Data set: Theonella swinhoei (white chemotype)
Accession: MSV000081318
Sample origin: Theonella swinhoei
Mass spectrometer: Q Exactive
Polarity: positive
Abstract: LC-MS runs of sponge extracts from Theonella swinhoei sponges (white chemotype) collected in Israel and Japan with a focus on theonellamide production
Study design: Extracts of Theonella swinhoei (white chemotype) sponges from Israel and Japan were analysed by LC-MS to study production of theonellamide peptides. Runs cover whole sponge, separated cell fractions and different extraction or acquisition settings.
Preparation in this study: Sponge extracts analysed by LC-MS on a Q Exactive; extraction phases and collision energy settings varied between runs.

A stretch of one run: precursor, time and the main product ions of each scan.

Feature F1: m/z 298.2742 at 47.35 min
#, MZ, int
1, 57.0707, 93
2, 69.0706, 99
3, 71.0863, 80
4, 81.0705, 64
5, 83.0861, 90
6, 85.1018, 44
7, 89.0603, 100
8, 95.0860, 62
9, 97.1017, 81
10, 107.0859, 39
11, 109.1015, 38
12, 121.1014, 51
13, 133.0861, 36
14, 135.1169, 52

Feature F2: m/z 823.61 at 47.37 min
#, MZ, int
1, 171.1380, 69
2, 172.1413, 8
3, 175.1330, 8
4, 199.1693, 4
5, 227.2005, 60
6, 228.2038, 8
7, 233.1745, 4
8, 255.2319, 4
9, 283.2629, 100
10, 284.2662, 19
11, 307.2628, 7
12, 312.3258, 15
13, 457.2864, 9
14, 551.5029, 7

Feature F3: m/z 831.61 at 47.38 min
#, MZ, int
1, 175.1329, 43
2, 195.0836, 8
3, 219.1741, 33
4, 227.2000, 13
5, 233.1746, 24
6, 301.1398, 14
7, 307.2629, 30
8, 312.3256, 100
9, 313.3289, 18
10, 389.1597, 20
11, 413.2658, 43
12, 414.2688, 13
13, 441.2972, 39
14, 442.3003, 11

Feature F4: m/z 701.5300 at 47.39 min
#, MZ, int
1, 149.0233, 26
2, 167.0338, 3
3, 175.1328, 3
4, 312.3256, 100
5, 313.3289, 16
6, 355.0690, 2
7, 359.0288, 2

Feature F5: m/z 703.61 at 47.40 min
#, MZ, int
1, 149.0233, 28
2, 150.0267, 3
3, 167.0338, 3
4, 175.1328, 3
5, 285.0089, 2
6, 299.0609, 2
7, 312.3257, 100
8, 313.3289, 26
9, 314.3320, 4
10, 355.0686, 2
11, 359.0287, 2

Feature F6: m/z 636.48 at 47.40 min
#, MZ, int
1, 133.0858, 12
2, 149.0233, 20
3, 157.1223, 41
4, 159.1376, 8
5, 175.1329, 96
6, 199.1687, 12
7, 227.2003, 27
8, 233.1746, 41
9, 255.2318, 10
10, 291.2157, 10
11, 307.2632, 12
12, 311.2942, 28
13, 312.3260, 100
14, 313.3288, 9

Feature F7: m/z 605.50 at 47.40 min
#, MZ, int
1, 157.1222, 6
2, 175.1328, 14
3, 227.2004, 100
4, 228.2038, 16
5, 233.1746, 5
6, 250.2528, 7
7, 312.3255, 7

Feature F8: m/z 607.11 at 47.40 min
#, MZ, int
1, 133.0860, 4
2, 149.0234, 5
3, 149.1325, 2
4, 157.1223, 6
5, 171.1377, 4
6, 175.1328, 12
7, 227.2003, 100
8, 228.2036, 17
9, 229.2069, 2
10, 233.1741, 5
11, 250.2529, 7
12, 312.3256, 30
13, 313.3279, 4

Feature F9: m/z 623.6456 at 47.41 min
#, MZ, int
1, 57.0343, 3
2, 59.0499, 18
3, 71.0863, 2
4, 87.0446, 3
5, 89.0603, 2
6, 117.0912, 4
7, 227.2003, 35
8, 228.2038, 5
9, 312.3256, 100
10, 313.3289, 24

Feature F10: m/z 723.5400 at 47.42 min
#, MZ, int
1, 157.1222, 31
2, 175.1328, 82
3, 199.1697, 8
4, 227.2003, 48
5, 233.1747, 36
6, 301.1406, 26
7, 307.2632, 16
8, 312.3257, 39
9, 313.3297, 10
10, 314.2682, 9
11, 413.2658, 100
12, 414.2695, 20
13, 505.3370, 8
14, 679.4554, 9

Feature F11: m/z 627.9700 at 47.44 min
#, MZ, int
1, 175.1329, 52
2, 223.0628, 13
3, 227.2004, 100
4, 228.2039, 21
5, 233.1749, 23
6, 285.0089, 21
7, 299.0614, 16
8, 307.2629, 9
9, 312.3257, 57
10, 313.3289, 84
11, 314.3322, 46
12, 355.0693, 40
13, 356.0702, 12
14, 359.0287, 11

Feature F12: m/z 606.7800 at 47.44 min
#, MZ, int
1, 133.0860, 2
2, 157.1224, 5
3, 175.1328, 11
4, 227.2004, 100
5, 228.2037, 18
6, 233.1745, 4
7, 250.2529, 5
8, 312.3256, 16

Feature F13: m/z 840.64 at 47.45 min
#, MZ, int
1, 117.0913, 8
2, 133.0861, 3
3, 157.1223, 3
4, 171.1379, 83
5, 172.1412, 10
6, 175.1329, 6
7, 199.1686, 2
8, 227.2004, 27
9, 228.2035, 4
10, 255.2319, 3
11, 283.2628, 100
12, 284.2664, 20
13, 307.2629, 3
14, 312.3257, 3

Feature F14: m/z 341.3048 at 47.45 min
#, MZ, int
1, 57.0344, 13
2, 57.0707, 100
3, 67.0549, 22
4, 69.0706, 54
5, 71.0863, 77
6, 81.0705, 40
7, 83.0861, 44
8, 85.1017, 47
9, 89.0603, 13
10, 95.0861, 58
11, 97.1017, 39
12, 99.0082, 17
13, 109.1015, 34
14, 177.1276, 13

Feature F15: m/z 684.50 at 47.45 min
#, MZ, int
1, 149.0233, 7
2, 157.1222, 11
3, 175.1328, 27
4, 225.0426, 3
5, 233.1745, 14
6, 285.0093, 5
7, 291.2167, 3
8, 299.0614, 4
9, 307.2625, 4
10, 312.3256, 100
11, 313.3288, 28
12, 314.3318, 4
13, 355.0697, 3
14, 359.0277, 9

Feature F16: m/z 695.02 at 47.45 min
#, MZ, int
1, 149.0232, 13
2, 157.1223, 47
3, 159.1373, 8
4, 175.1328, 100
5, 176.1359, 10
6, 227.2004, 26
7, 233.1745, 51
8, 273.1196, 7
9, 283.2624, 10
10, 291.2162, 11
11, 307.2631, 13
12, 312.3256, 35
13, 367.2676, 8
14, 385.2451, 28

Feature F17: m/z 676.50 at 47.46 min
#, MZ, int
1, 149.0233, 16
2, 157.1223, 42
3, 159.1378, 10
4, 173.1326, 10
5, 175.1328, 100
6, 176.1365, 9
7, 227.2002, 25
8, 233.1746, 44
9, 234.1778, 7
10, 283.2635, 8
11, 291.2137, 8
12, 307.2628, 18
13, 312.3257, 33
14, 505.3333, 8

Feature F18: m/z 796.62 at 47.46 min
#, MZ, int
1, 167.0338, 16
2, 175.1329, 3
3, 199.1692, 19
4, 200.1727, 3
5, 227.2003, 100
6, 228.2037, 16
7, 255.2315, 21
8, 256.2350, 3
9, 312.3260, 3
10, 406.2943, 6

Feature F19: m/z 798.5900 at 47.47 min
#, MZ, int
1, 167.0338, 14
2, 175.1328, 9
3, 199.1692, 27
4, 200.1725, 4
5, 227.2003, 100
6, 228.2037, 21
7, 229.2062, 2
8, 233.1751, 4
9, 255.2316, 31
10, 256.2349, 7
11, 307.2625, 4
12, 312.3256, 9
13, 313.3298, 3
14, 441.2977, 3

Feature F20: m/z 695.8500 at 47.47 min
#, MZ, int
1, 149.0233, 12
2, 157.1223, 43
3, 175.1328, 100
4, 227.2003, 37
5, 233.1746, 46
6, 307.2630, 15
7, 312.3258, 47
8, 385.2449, 38
9, 389.2506, 14
10, 447.2918, 17
11, 505.3346, 17
12, 563.3781, 15
13, 621.4150, 12
14, 679.4572, 14

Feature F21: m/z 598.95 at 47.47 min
#, MZ, int
1, 133.0861, 8
2, 149.0233, 11
3, 157.1222, 33
4, 175.1329, 66
5, 225.0423, 10
6, 227.2005, 9
7, 233.1747, 27
8, 299.0613, 39
9, 300.0621, 26
10, 301.0592, 39
11, 302.0610, 8
12, 312.3257, 100
13, 313.3291, 34
14, 357.0676, 12

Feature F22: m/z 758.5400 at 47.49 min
#, MZ, int
1, 175.1328, 5
2, 223.0634, 2
3, 225.0427, 2
4, 227.2002, 7
5, 228.2038, 6
6, 229.2066, 3
7, 233.1746, 3
8, 285.0096, 4
9, 299.0612, 9
10, 307.2629, 2
11, 312.3251, 2
12, 355.0694, 4
13, 359.0283, 6
14, 758.5458, 100

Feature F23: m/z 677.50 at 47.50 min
#, MZ, int
1, 149.0235, 13
2, 157.1222, 46
3, 159.1381, 8
4, 173.1325, 9
5, 175.1328, 100
6, 176.1364, 11
7, 227.2003, 15
8, 233.1744, 49
9, 291.2136, 11
10, 307.2632, 18
11, 311.2935, 7
12, 312.3256, 44
13, 313.3299, 8
14, 505.3305, 10

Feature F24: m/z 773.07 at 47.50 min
#, MZ, int
1, 175.1329, 100
2, 176.1362, 10
3, 184.0733, 34
4, 227.2000, 10
5, 233.1745, 56
6, 291.2155, 14
7, 299.0613, 9
8, 301.1405, 8
9, 307.2625, 32
10, 312.3255, 32
11, 313.3284, 8
12, 385.2435, 12
13, 413.2664, 28
14, 414.2672, 9

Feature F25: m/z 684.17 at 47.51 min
#, MZ, int
1, 149.0233, 7
2, 157.1223, 14
3, 175.1328, 34
4, 176.1361, 4
5, 225.0424, 4
6, 233.1745, 17
7, 285.0092, 6
8, 299.0614, 5
9, 307.2626, 5
10, 312.3256, 100
11, 313.3290, 29
12, 355.0706, 4
13, 359.0278, 11
14, 679.4603, 4

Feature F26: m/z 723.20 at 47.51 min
#, MZ, int
1, 157.1222, 43
2, 175.1328, 100
3, 176.1362, 10
4, 199.1691, 11
5, 227.2004, 68
6, 228.2041, 11
7, 233.1744, 44
8, 291.2156, 12
9, 301.1411, 18
10, 307.2631, 16
11, 312.3257, 50
12, 313.3290, 15
13, 413.2655, 69
14, 414.2695, 11

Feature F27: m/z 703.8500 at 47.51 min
#, MZ, int
1, 149.0233, 28
2, 150.0267, 3
3, 167.0339, 2
4, 175.1330, 3
5, 233.1745, 2
6, 299.0617, 2
7, 312.3256, 100
8, 313.3288, 27
9, 314.3323, 4
10, 355.0691, 2
11, 359.0293, 2

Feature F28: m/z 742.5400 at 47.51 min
#, MZ, int
1, 167.0553, 22
2, 175.1329, 19
3, 225.0427, 17
4, 233.1743, 9
5, 239.0947, 20
6, 285.0089, 15
7, 299.0612, 100
8, 300.0619, 33
9, 301.0589, 17
10, 312.3256, 11
11, 344.9753, 24
12, 359.0277, 44
13, 360.0283, 15
14, 361.0258, 11

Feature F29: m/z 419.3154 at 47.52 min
#, MZ, int
1, 57.0707, 29
2, 71.0863, 64
3, 72.0896, 4
4, 85.1018, 34
5, 86.1052, 3
6, 149.0233, 100
7, 150.0267, 8

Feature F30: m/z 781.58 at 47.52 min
#, MZ, int
1, 175.1329, 25
2, 199.1693, 10
3, 227.2003, 100
4, 228.2037, 17
5, 233.1744, 10
6, 255.2312, 13
7, 285.0085, 10
8, 286.0094, 9
9, 287.0064, 11
10, 299.0613, 11
11, 300.0619, 9
12, 301.0592, 11
13, 357.0673, 13
14, 361.0261, 12

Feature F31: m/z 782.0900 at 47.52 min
#, MZ, int
1, 175.1328, 31
2, 199.1690, 11
3, 227.2003, 100
4, 228.2038, 22
5, 233.1744, 13
6, 255.2315, 14
7, 285.0091, 8
8, 287.0067, 10
9, 299.0608, 9
10, 301.0587, 11
11, 307.2627, 10
12, 312.3258, 14
13, 357.0674, 12
14, 361.0255, 12

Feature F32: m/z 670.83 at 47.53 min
#, MZ, int
1, 157.1223, 13
2, 171.1379, 7
3, 175.1329, 34
4, 225.0427, 8
5, 227.2003, 39
6, 233.1745, 18
7, 285.0092, 24
8, 299.0613, 19
9, 307.2628, 8
10, 312.3257, 100
11, 313.3289, 23
12, 355.0695, 25
13, 356.0700, 10
14, 359.0280, 15

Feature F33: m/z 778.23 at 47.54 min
#, MZ, int
1, 223.0634, 31
2, 225.0425, 26
3, 227.2003, 72
4, 285.0092, 99
5, 286.0093, 30
6, 287.0068, 21
7, 299.0612, 97
8, 300.0617, 34
9, 355.0694, 100
10, 356.0700, 44
11, 357.0677, 30
12, 359.0279, 91
13, 360.0281, 36
14, 361.0259, 30

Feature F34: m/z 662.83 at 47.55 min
#, MZ, int
1, 157.1223, 41
2, 159.1380, 10
3, 175.1329, 100
4, 176.1367, 10
5, 197.1534, 19
6, 227.1997, 11
7, 233.1745, 45
8, 255.2317, 39
9, 291.2162, 12
10, 307.2622, 14
11, 312.3253, 23
12, 495.2646, 16
13, 505.3351, 9
14, 563.3748, 9

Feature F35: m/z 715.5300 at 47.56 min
#, MZ, int
1, 149.0233, 20
2, 157.1222, 41
3, 159.1379, 9
4, 175.1328, 100
5, 176.1364, 11
6, 227.2003, 79
7, 228.2036, 10
8, 233.1745, 50
9, 291.2150, 12
10, 307.2627, 21
11, 312.3257, 42
12, 313.3291, 11
13, 621.4161, 10
14, 679.4577, 9

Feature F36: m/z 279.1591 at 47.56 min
#, MZ, int
1, 57.0707, 18
2, 69.0706, 4
3, 71.0863, 3
4, 83.0861, 3
5, 95.0860, 3
6, 117.9459, 3
7, 118.9428, 22
8, 136.9531, 16
9, 141.0004, 4
10, 149.0233, 100
11, 150.0266, 10
12, 160.9894, 18
13, 179.0000, 38
14, 219.0473, 5

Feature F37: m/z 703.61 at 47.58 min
#, MZ, int
1, 149.0232, 28
2, 150.0265, 3
3, 167.0337, 3
4, 175.1329, 3
5, 312.3255, 100
6, 313.3287, 26
7, 314.3323, 3
8, 359.0283, 2

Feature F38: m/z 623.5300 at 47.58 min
#, MZ, int
1, 227.2003, 27
2, 228.2036, 5
3, 312.3255, 100
4, 313.3286, 22
5, 314.3315, 2

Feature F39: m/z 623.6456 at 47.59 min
#, MZ, int
1, 57.0344, 3
2, 59.0500, 14
3, 87.0447, 2
4, 117.0912, 2
5, 227.2005, 28
6, 228.2038, 5
7, 312.3258, 100
8, 313.3290, 25
9, 314.3322, 2

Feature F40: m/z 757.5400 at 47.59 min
#, MZ, int
1, 175.1330, 3
2, 199.1689, 1
3, 227.2004, 17
4, 228.2038, 17
5, 229.2066, 9
6, 230.2092, 2
7, 233.1752, 2
8, 256.2350, 1
9, 285.0092, 2
10, 299.0615, 5
11, 312.3261, 2
12, 355.0696, 2
13, 359.0280, 3
14, 757.5429, 100

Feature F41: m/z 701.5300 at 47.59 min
#, MZ, int
1, 149.0233, 24
2, 167.0338, 2
3, 175.1328, 3
4, 312.3257, 100
5, 313.3288, 17

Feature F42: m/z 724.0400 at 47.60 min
#, MZ, int
1, 157.1223, 24
2, 175.1328, 51
3, 199.1691, 12
4, 227.2003, 69
5, 228.2039, 8
6, 233.1743, 25
7, 299.0617, 8
8, 301.1402, 26
9, 307.2626, 12
10, 312.3256, 33
11, 313.3284, 11
12, 339.3252, 8
13, 413.2656, 100
14, 414.2689, 25

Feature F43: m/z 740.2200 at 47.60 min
#, MZ, int
1, 167.0554, 22
2, 175.1329, 14
3, 225.0428, 14
4, 227.2005, 65
5, 228.2038, 55
6, 229.2065, 22
7, 239.0947, 18
8, 285.0093, 12
9, 299.0614, 100
10, 300.0618, 18
11, 312.3256, 63
12, 313.3289, 17
13, 344.9761, 27
14, 359.0280, 43

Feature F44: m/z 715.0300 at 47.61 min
#, MZ, int
1, 149.0233, 23
2, 157.1223, 44
3, 159.1380, 10
4, 175.1328, 100
5, 176.1365, 10
6, 227.2003, 77
7, 233.1744, 54
8, 291.2163, 11
9, 299.0615, 8
10, 307.2625, 21
11, 312.3257, 57
12, 313.3275, 10
13, 367.2678, 10
14, 621.4150, 8

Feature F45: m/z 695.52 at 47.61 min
#, MZ, int
1, 149.0231, 11
2, 157.1223, 50
3, 175.1328, 100
4, 176.1364, 12
5, 227.2002, 30
6, 233.1745, 50
7, 273.1206, 9
8, 283.2632, 15
9, 291.2158, 12
10, 307.2632, 17
11, 311.2937, 10
12, 312.3258, 59
13, 313.3290, 12
14, 385.2460, 27

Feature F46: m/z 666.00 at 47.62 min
#, MZ, int
1, 149.0231, 16
2, 157.1222, 38
3, 175.1329, 100
4, 176.1364, 11
5, 225.0424, 10
6, 227.2003, 53
7, 233.1745, 41
8, 307.2635, 15
9, 312.3258, 73
10, 313.3283, 14
11, 359.0279, 43
12, 360.0277, 11
13, 447.2932, 12
14, 505.3333, 11

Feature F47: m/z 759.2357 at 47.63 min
#, MZ, int
1, 175.1328, 4
2, 227.2003, 2
3, 233.1744, 2
4, 285.0091, 4
5, 299.0612, 8
6, 300.0622, 2
7, 355.0695, 3
8, 359.0277, 6
9, 757.5429, 100

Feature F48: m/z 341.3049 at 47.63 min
#, MZ, int
1, 57.0343, 15
2, 57.0707, 100
3, 67.0550, 18
4, 69.0706, 58
5, 71.0863, 77
6, 81.0705, 41
7, 83.0861, 49
8, 85.1017, 44
9, 95.0860, 52
10, 97.1016, 42
11, 109.1015, 34
12, 111.1170, 17
13, 123.1170, 17
14, 177.1271, 16

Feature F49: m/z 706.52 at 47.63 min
#, MZ, int
1, 149.0233, 35
2, 150.0266, 11
3, 157.1222, 14
4, 175.1329, 34
5, 227.2003, 100
6, 233.1743, 17
7, 299.0612, 5
8, 307.2628, 9
9, 312.3257, 86
10, 313.3289, 82
11, 314.3320, 30
12, 359.0279, 4
13, 361.0259, 5
14, 393.2960, 8

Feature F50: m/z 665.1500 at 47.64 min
#, MZ, int
1, 149.0236, 15
2, 157.1223, 43
3, 159.1380, 10
4, 175.1329, 100
5, 176.1363, 9
6, 227.2005, 47
7, 233.1745, 47
8, 255.2314, 13
9, 291.2167, 10
10, 307.2624, 12
11, 312.3257, 66
12, 313.3287, 11
13, 359.0283, 33
14, 505.3355, 9

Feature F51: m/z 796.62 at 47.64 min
#, MZ, int
1, 167.0339, 8
2, 171.1378, 65
3, 172.1413, 7
4, 175.1329, 9
5, 199.1692, 11
6, 227.2003, 100
7, 228.2037, 16
8, 233.1745, 5
9, 255.2315, 12
10, 283.2628, 92
11, 284.2661, 19
12, 307.2625, 6
13, 312.3255, 8

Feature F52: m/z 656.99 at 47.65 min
#, MZ, int
1, 149.0232, 10
2, 157.1223, 39
3, 159.1380, 9
4, 175.1329, 100
5, 176.1363, 11
6, 185.1533, 10
7, 227.2004, 45
8, 228.2036, 8
9, 233.1744, 42
10, 291.2165, 12
11, 307.2631, 13
12, 312.3258, 49
13, 313.3286, 15
14, 621.4185, 10

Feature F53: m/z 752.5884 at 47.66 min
#, MZ, int
1, 59.0500, 7
2, 199.1693, 13
3, 227.2004, 100
4, 228.2038, 15
5, 255.2315, 12

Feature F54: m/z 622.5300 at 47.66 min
#, MZ, int
1, 227.2004, 30
2, 228.2038, 5
3, 312.3257, 100
4, 313.3289, 17

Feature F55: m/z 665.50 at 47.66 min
#, MZ, int
1, 149.0234, 18
2, 157.1223, 51
3, 159.1383, 10
4, 175.1329, 100
5, 176.1364, 11
6, 227.2004, 46
7, 233.1746, 39
8, 285.0085, 10
9, 299.0613, 10
10, 307.2629, 14
11, 312.3257, 68
12, 313.3297, 14
13, 359.0280, 40
14, 447.2933, 11

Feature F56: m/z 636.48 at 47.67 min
#, MZ, int
1, 133.0861, 10
2, 149.0233, 17
3, 157.1223, 35
4, 175.1328, 78
5, 176.1365, 7
6, 199.1689, 10
7, 227.2002, 21
8, 233.1747, 35
9, 291.2143, 7
10, 307.2625, 7
11, 311.2941, 27
12, 312.3260, 100
13, 313.3291, 11
14, 326.3411, 14

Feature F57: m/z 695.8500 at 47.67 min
#, MZ, int
1, 157.1223, 43
2, 175.1328, 100
3, 227.2005, 35
4, 233.1745, 41
5, 283.2627, 12
6, 307.2624, 14
7, 312.3255, 55
8, 385.2449, 18
9, 389.2501, 14
10, 447.2929, 15
11, 505.3345, 14
12, 563.3760, 16
13, 621.4161, 13
14, 679.4608, 14

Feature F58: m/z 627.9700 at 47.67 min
#, MZ, int
1, 149.0233, 14
2, 157.1223, 15
3, 175.1330, 33
4, 227.2004, 86
5, 228.2038, 16
6, 233.1742, 13
7, 285.0095, 16
8, 299.0611, 11
9, 312.3257, 57
10, 313.3290, 100
11, 314.3322, 57
12, 315.3349, 8
13, 355.0694, 19
14, 359.0283, 9

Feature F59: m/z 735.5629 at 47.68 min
#, MZ, int
1, 57.0344, 3
2, 57.0707, 3
3, 59.0500, 21
4, 71.0862, 3
5, 81.0705, 2
6, 87.0446, 4
7, 95.0862, 2
8, 117.0912, 4
9, 199.1693, 16
10, 200.1729, 2
11, 227.2004, 100
12, 228.2038, 15
13, 255.2316, 15
14, 256.2353, 3

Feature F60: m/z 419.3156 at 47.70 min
#, MZ, int
1, 57.0707, 40
2, 58.0741, 2
3, 71.0862, 87
4, 72.0896, 5
5, 85.1017, 44
6, 86.1050, 3
7, 149.0233, 100
8, 150.0267, 10

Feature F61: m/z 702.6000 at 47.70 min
#, MZ, int
1, 149.0233, 27
2, 167.0339, 3
3, 175.1328, 3
4, 312.3257, 100
5, 313.3288, 24
6, 314.3318, 2
7, 359.0281, 2

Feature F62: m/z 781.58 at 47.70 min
#, MZ, int
1, 171.1379, 68
2, 175.1329, 34
3, 227.2004, 65
4, 228.2041, 12
5, 233.1746, 15
6, 283.2629, 100
7, 284.2663, 27
8, 285.0088, 15
9, 287.0067, 14
10, 299.0611, 14
11, 301.0589, 14
12, 307.2628, 14
13, 357.0675, 18
14, 361.0258, 15

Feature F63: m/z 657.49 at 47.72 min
#, MZ, int
1, 149.0234, 10
2, 157.1223, 41
3, 159.1380, 9
4, 175.1329, 100
5, 176.1363, 9
6, 185.1534, 14
7, 227.2006, 32
8, 233.1745, 47
9, 234.1790, 7
10, 291.2161, 9
11, 307.2630, 13
12, 312.3259, 46
13, 313.3285, 13
14, 447.2921, 6

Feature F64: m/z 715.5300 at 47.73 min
#, MZ, int
1, 149.0234, 10
2, 157.1223, 14
3, 159.1379, 4
4, 175.1329, 37
5, 176.1362, 3
6, 227.2005, 29
7, 228.2030, 5
8, 233.1745, 16
9, 291.2159, 3
10, 307.2629, 7
11, 312.3261, 13
12, 313.3277, 3
13, 713.5168, 100
14, 715.5248, 17

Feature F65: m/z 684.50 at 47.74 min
#, MZ, int
1, 149.0235, 19
2, 157.1223, 14
3, 175.1329, 38
4, 233.1745, 18
5, 285.0096, 8
6, 299.0630, 4
7, 307.2629, 6
8, 311.2953, 6
9, 312.3258, 100
10, 313.3290, 28
11, 339.3242, 6
12, 355.0701, 5
13, 359.0283, 13
14, 495.4411, 6

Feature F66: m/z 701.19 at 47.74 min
#, MZ, int
1, 149.0233, 24
2, 167.0338, 3
3, 175.1329, 3
4, 312.3257, 100
5, 313.3289, 14
6, 355.0701, 2
7, 359.0279, 2

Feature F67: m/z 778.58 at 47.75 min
#, MZ, int
1, 171.1380, 65
2, 225.0425, 29
3, 227.2005, 42
4, 283.2629, 100
5, 285.0093, 85
6, 286.0094, 30
7, 299.0615, 87
8, 300.0620, 30
9, 355.0695, 90
10, 356.0703, 44
11, 357.0680, 29
12, 359.0280, 81
13, 360.0287, 34
14, 361.0259, 29

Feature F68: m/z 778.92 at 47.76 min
#, MZ, int
1, 171.1378, 72
2, 227.2003, 42
3, 283.2628, 100
4, 285.0091, 65
5, 286.0095, 25
6, 287.0066, 21
7, 299.0612, 65
8, 300.0616, 26
9, 355.0695, 60
10, 356.0700, 35
11, 357.0675, 26
12, 359.0277, 56
13, 360.0281, 30
14, 361.0256, 25

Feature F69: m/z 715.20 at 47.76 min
#, MZ, int
1, 149.0234, 3
2, 157.1223, 9
3, 175.1329, 20
4, 176.1364, 2
5, 227.2004, 15
6, 228.2040, 3
7, 233.1745, 10
8, 291.2158, 3
9, 307.2633, 4
10, 312.3260, 5
11, 713.5169, 100

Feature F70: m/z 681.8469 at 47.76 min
#, MZ, int
1, 149.0235, 10
2, 157.1223, 13
3, 175.1329, 36
4, 227.2004, 9
5, 233.1745, 19
6, 291.2142, 5
7, 307.2625, 5
8, 312.3258, 100
9, 313.3289, 21
10, 338.3414, 7
11, 339.3241, 11
12, 495.4413, 6
13, 563.3743, 5
14, 679.4604, 6

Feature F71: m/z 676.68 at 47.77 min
#, MZ, int
1, 149.1325, 41
2, 157.1221, 16
3, 163.1480, 24
4, 175.1328, 43
5, 177.1639, 15
6, 191.1791, 12
7, 233.1746, 23
8, 303.3042, 74
9, 304.3086, 23
10, 312.3257, 15
11, 321.3144, 69
12, 322.3180, 20
13, 338.3412, 100
14, 339.3442, 32

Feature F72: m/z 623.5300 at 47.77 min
#, MZ, int
1, 227.2004, 56
2, 228.2038, 10
3, 312.3257, 100
4, 313.3288, 23

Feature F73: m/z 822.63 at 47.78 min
#, MZ, int
1, 171.1379, 86
2, 172.1411, 8
3, 175.1329, 5
4, 199.1691, 3
5, 227.2002, 15
6, 239.1066, 13
7, 283.2622, 3
8, 307.2623, 3
9, 309.2784, 100
10, 310.2819, 23
11, 312.3258, 3
12, 341.2106, 3
13, 549.4855, 3
14, 551.5017, 4

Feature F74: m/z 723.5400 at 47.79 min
#, MZ, int
1, 157.1222, 28
2, 175.1329, 75
3, 199.1691, 17
4, 227.2003, 100
5, 228.2041, 17
6, 233.1741, 32
7, 301.1404, 35
8, 307.2623, 17
9, 309.2785, 13
10, 312.3257, 32
11, 313.3285, 10
12, 409.2720, 8
13, 413.2657, 94
14, 414.2695, 22

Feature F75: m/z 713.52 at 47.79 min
#, MZ, int
1, 149.0231, 1
2, 157.1222, 3
3, 159.1378, 1
4, 175.1329, 8
5, 227.2005, 10
6, 228.2039, 11
7, 229.2066, 6
8, 230.2083, 1
9, 233.1746, 4
10, 291.2164, 1
11, 307.2633, 1
12, 312.3259, 2
13, 338.3409, 1
14, 713.5170, 100

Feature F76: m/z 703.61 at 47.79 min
#, MZ, int
1, 149.0233, 30
2, 150.0266, 3
3, 167.0339, 3
4, 312.3258, 100
5, 313.3287, 26
6, 314.3318, 3

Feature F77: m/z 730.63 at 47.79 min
#, MZ, int
1, 157.1226, 2
2, 167.0338, 10
3, 175.1329, 7
4, 233.1747, 4
5, 307.2630, 2
6, 312.3257, 100
7, 313.3289, 23
8, 393.2948, 3

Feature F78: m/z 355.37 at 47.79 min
#, MZ, int
1, 81.0705, 51
2, 83.0861, 92
3, 95.0860, 68
4, 97.1017, 100
5, 109.1015, 48
6, 111.1172, 57
7, 114.0916, 39
8, 121.1014, 41
9, 123.1170, 32
10, 135.1169, 57
11, 149.1325, 46
12, 303.3043, 55
13, 321.3147, 47
14, 338.3414, 64

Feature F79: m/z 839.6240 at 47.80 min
#, MZ, int
1, 117.0913, 72
2, 149.0237, 10
3, 157.1223, 19
4, 171.1380, 14
5, 175.1331, 41
6, 227.2005, 100
7, 228.2034, 12
8, 233.1744, 15
9, 239.1074, 18
10, 283.2630, 17
11, 341.2101, 13
12, 389.2206, 17
13, 449.3392, 23
14, 503.3985, 16

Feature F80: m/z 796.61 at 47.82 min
#, MZ, int
1, 167.0338, 4
2, 171.1379, 73
3, 172.1413, 7
4, 175.1328, 4
5, 199.1692, 3
6, 227.2004, 30
7, 228.2036, 5
8, 255.2318, 3
9, 283.2628, 100
10, 284.2660, 20
11, 307.2619, 2

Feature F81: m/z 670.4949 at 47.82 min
#, MZ, int
1, 157.1224, 30
2, 175.1329, 81
3, 225.0427, 26
4, 227.2005, 100
5, 233.1745, 37
6, 239.0945, 21
7, 285.0094, 85
8, 286.0096, 21
9, 299.0615, 70
10, 312.3260, 70
11, 355.0697, 90
12, 356.0704, 36
13, 359.0281, 48
14, 360.0279, 20

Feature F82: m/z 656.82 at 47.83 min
#, MZ, int
1, 157.1223, 46
2, 159.1380, 10
3, 175.1329, 100
4, 176.1362, 11
5, 227.2004, 33
6, 233.1745, 49
7, 291.2161, 11
8, 307.2634, 13
9, 311.2943, 10
10, 312.3260, 29
11, 321.3146, 7
12, 338.3415, 11
13, 367.2680, 8
14, 505.3313, 7

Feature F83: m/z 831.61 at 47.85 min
#, MZ, int
1, 175.1331, 100
2, 219.1745, 25
3, 227.1999, 17
4, 233.1746, 53
5, 291.2167, 15
6, 299.0616, 15
7, 307.2630, 38
8, 312.3260, 31
9, 338.3413, 22
10, 409.2752, 16
11, 413.2661, 56
12, 414.2691, 16
13, 441.2976, 49
14, 442.3006, 15

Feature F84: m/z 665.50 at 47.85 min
#, MZ, int
1, 149.0233, 22
2, 157.1225, 42
3, 174.9921, 57
4, 175.1329, 100
5, 176.1368, 11
6, 176.9886, 12
7, 227.2004, 32
8, 233.1744, 42
9, 251.0003, 13
10, 307.2626, 13
11, 312.3269, 17
12, 326.3415, 32
13, 338.3414, 16
14, 359.0285, 30

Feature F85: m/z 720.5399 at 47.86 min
#, MZ, int
1, 149.0235, 19
2, 157.1223, 42
3, 175.1330, 100
4, 227.2005, 67
5, 233.1747, 51
6, 291.2135, 12
7, 307.2632, 18
8, 312.3256, 24
9, 314.2685, 14
10, 338.3419, 12
11, 409.2749, 15
12, 410.2738, 13
13, 621.4180, 11
14, 679.4583, 10

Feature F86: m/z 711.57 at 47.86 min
#, MZ, int
1, 227.2004, 100
2, 228.2038, 51
3, 229.2064, 7

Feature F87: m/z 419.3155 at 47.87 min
#, MZ, int
1, 57.0707, 39
2, 58.0740, 2
3, 71.0863, 74
4, 72.0895, 3
5, 85.1018, 41
6, 86.1052, 3
7, 149.0234, 100
8, 150.0267, 10

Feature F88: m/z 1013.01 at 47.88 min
#, MZ, int
1, 212.2008, 4
2, 219.2106, 4
3, 226.2165, 4
4, 240.2320, 4
5, 247.2418, 4
6, 254.2476, 4
7, 268.2635, 4
8, 282.2791, 4
9, 303.3044, 47
10, 304.3077, 11
11, 321.3148, 51
12, 322.3182, 12
13, 338.3414, 100
14, 339.3446, 24

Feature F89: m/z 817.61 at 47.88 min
#, MZ, int
1, 175.1330, 90
2, 219.1743, 100
3, 220.1780, 18
4, 225.0430, 17
5, 227.2003, 18
6, 233.1748, 50
7, 285.0095, 27
8, 299.0616, 35
9, 307.2630, 30
10, 312.3264, 17
11, 338.3411, 20
12, 355.0706, 26
13, 359.0283, 36
14, 409.2743, 24

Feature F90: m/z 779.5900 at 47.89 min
#, MZ, int
1, 171.1379, 73
2, 175.1330, 19
3, 227.2005, 55
4, 283.2629, 100
5, 284.2662, 19
6, 285.0091, 25
7, 299.0612, 24
8, 355.0695, 22
9, 356.0703, 16
10, 357.0674, 15
11, 359.0278, 18
12, 360.0285, 16
13, 361.0265, 14
14, 441.2974, 20

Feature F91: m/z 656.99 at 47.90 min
#, MZ, int
1, 157.1223, 40
2, 175.1329, 100
3, 176.1365, 9
4, 227.2004, 31
5, 233.1745, 41
6, 291.2165, 11
7, 303.3039, 10
8, 307.2618, 10
9, 311.2931, 10
10, 312.3272, 10
11, 319.3099, 13
12, 321.3145, 12
13, 338.3411, 13
14, 621.4167, 8
